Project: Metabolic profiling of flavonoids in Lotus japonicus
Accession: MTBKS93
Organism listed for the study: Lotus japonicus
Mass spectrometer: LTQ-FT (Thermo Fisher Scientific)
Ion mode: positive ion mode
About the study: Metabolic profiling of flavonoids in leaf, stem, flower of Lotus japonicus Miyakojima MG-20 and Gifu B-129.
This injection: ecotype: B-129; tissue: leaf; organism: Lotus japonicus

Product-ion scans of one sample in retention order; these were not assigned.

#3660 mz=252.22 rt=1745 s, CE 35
mz,intensity
207.09,100
208.07,6
175.06,5
173.20,3
174.10,3
211.00,2
195.19,2

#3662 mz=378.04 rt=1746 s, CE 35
mz,intensity
309.93,100
309.08,23
311.01,15
307.95,5

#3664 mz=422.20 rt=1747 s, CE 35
mz,intensity
293.07,100
276.09,15
294.14,12
176.00,5
274.23,4
404.21,3
275.42,3
277.09,2

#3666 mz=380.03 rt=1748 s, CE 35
mz,intensity
311.92,100
310.97,43
309.95,13
313.00,13

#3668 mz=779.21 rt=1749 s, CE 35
mz,intensity
633.11,100
634.11,27
347.13,20
704.12,3
348.26,2

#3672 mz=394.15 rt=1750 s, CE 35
mz,intensity
376.09,100
375.22,61
384.44,20
261.90,19
312.34,18
149.08,17
349.24,16
383.14,12
377.14,12
371.21,10
330.92,10
360.86,9
381.57,9
150.97,8

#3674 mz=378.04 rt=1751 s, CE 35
mz,intensity
309.92,100
309.08,21
310.93,12
307.91,5

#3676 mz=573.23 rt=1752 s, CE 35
mz,intensity
556.07,100
393.90,97
375.93,73
261.96,10
542.41,8
377.03,7
244.15,6
557.12,6
217.16,5
394.80,4
562.56,3
534.33,3
538.05,2
543.39,2

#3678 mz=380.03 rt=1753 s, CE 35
mz,intensity
311.92,100
310.98,36
310.10,18
312.93,14

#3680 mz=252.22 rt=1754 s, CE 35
mz,intensity
207.06,100
208.03,10
174.98,5
211.04,4
195.22,4
173.95,3
231.79,2

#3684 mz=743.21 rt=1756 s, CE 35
mz,intensity
448.98,100
303.15,55
610.88,46

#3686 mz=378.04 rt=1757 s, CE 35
mz,intensity
309.98,100
309.23,25
310.93,13
308.03,6

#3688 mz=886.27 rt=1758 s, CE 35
mz,intensity
453.87,100
273.90,23
291.93,17
433.11,14
287.07,8
594.97,6
361.09,5
740.01,5
563.80,4
599.80,4
862.64,3
435.93,3
864.57,2

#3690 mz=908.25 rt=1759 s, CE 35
mz,intensity
762.20,100
476.17,44
763.21,34
477.16,9
851.15,9
764.26,7
705.14,3
852.31,3

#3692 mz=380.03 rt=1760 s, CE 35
mz,intensity
311.97,100
310.97,44
312.98,15
309.89,13

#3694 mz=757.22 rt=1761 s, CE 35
mz,intensity
432.97,100
287.08,67
594.91,35

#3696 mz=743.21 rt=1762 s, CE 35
mz,intensity
449.14,100
303.08,61
610.94,51
448.53,7

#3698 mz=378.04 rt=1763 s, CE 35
mz,intensity
309.95,100
309.09,21
310.89,15
307.95,4

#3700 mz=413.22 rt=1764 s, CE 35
mz,intensity
357.18,100
330.13,18
358.21,18
203.14,17
329.18,11
395.18,10
343.91,10
331.16,9
391.81,7
251.17,7
391.02,5
396.27,5
375.70,4
396.92,4

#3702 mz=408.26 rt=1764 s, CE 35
mz,intensity
327.23,100
389.24,97
348.12,80
390.11,42
328.23,36
360.95,32
392.10,31
319.31,29
371.04,29
398.80,28
287.24,26
247.19,25
375.62,25
246.26,25

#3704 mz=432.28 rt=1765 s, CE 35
mz,intensity
415.17,100
416.18,18

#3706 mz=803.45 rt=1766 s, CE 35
mz,intensity
413.25,100
606.03,6
606.83,2

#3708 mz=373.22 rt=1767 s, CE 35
mz,intensity
211.09,100
193.17,81
337.13,66
355.08,53
327.19,41
252.98,34
295.13,23
319.09,20
235.04,17
109.05,15
175.11,7
137.23,7
328.17,6
299.13,4

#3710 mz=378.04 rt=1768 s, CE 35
mz,intensity
310.00,100
309.25,22
310.98,13
308.02,5

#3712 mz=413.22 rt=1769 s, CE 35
mz,intensity
357.19,100
358.12,28
203.10,27
330.17,13
329.22,13
395.28,11
331.52,9
251.14,8
355.15,8
344.13,5
353.47,5
328.44,4
346.00,4
293.19,4

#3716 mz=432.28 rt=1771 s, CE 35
mz,intensity
415.17,100
416.26,20

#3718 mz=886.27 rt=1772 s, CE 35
mz,intensity
453.91,100
273.90,34
292.04,25
432.99,24
287.10,17
595.13,10
594.53,4
689.55,4
360.89,3
435.93,3
772.37,3
740.10,2
454.59,2
739.30,2

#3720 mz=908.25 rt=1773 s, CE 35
mz,intensity
762.17,100
763.22,36
476.14,33
764.19,8
851.24,6
477.19,6
852.24,3
705.11,3

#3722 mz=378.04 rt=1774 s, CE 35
mz,intensity
309.93,100
309.12,21
311.01,15
307.98,5

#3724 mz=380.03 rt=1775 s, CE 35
mz,intensity
311.89,100
310.95,42
309.96,22
312.97,12
